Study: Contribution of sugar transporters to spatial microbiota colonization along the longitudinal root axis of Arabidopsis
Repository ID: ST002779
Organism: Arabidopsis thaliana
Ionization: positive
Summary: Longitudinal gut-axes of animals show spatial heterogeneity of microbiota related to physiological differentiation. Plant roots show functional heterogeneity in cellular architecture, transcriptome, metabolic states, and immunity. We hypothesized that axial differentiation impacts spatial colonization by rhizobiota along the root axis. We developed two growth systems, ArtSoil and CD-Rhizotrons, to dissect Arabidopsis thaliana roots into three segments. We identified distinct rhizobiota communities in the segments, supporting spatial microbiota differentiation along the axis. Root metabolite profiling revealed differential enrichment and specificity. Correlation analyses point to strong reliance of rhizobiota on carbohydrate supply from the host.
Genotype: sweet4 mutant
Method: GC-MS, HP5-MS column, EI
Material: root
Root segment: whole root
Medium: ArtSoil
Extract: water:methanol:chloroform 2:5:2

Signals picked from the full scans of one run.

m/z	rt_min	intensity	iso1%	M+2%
117.0	18.36	6.7e3	-	-
132.0	18.36	4.5e3	-	-
369.3	18.36	4.3e3	33	10
146.1	18.36	3.1e3	-	-
145.0	18.36	2.3e3	-	-
218.1	18.37	4.9e3	-	-
66.9	18.40	1.9e3	-	-
307.1	18.41	2.3e3	-	-
331.1	18.41	2.4e3	-	-
262.1	18.41	1.9e3	-	-
259.0	18.47	2.0e3	-	-
182.0	18.48	1.9e3	-	-
169.0	18.48	2.1e3	-	-
306.1	18.48	2.2e3	-	-
289.1	18.49	3.6e3	-	-
331.1	18.52	3.5e3	-	-
271.0	18.52	2.1e3	26	-
270.0	18.52	1.9e3	-	-
197.0	18.52	3.8e3	22	-
233.0	18.52	1.9e3	-	-
191.0	18.55	8.9e3	24	-
389.1	18.55	4.6e3	38	22
343.1	18.55	2.7e3	-	-
299.1	18.55	1.6e4	28	15
319.1	18.55	9.6e3	-	-
387.1	18.55	8.3e3	38	-
320.1	18.55	3.9e3	27	9
305.1	18.55	2.8e3	-	-
246.0	18.55	2.2e3	-	-
433.2	18.55	1.9e3	-	-
332.1	18.55	1.9e3	-	-
243.1	18.56	2.7e3	-	-
217.1	18.56	1.5e4	-	-
205.0	18.56	5.9e3	-	-
206.1	18.56	2.2e3	-	-
361.2	18.56	6.7e3	32	16
245.1	18.60	2.1e3	-	-
221.0	18.63	5.0e3	26	14
295.0	18.63	1.9e3	-	-
129.1	18.64	6.6e3	-	-
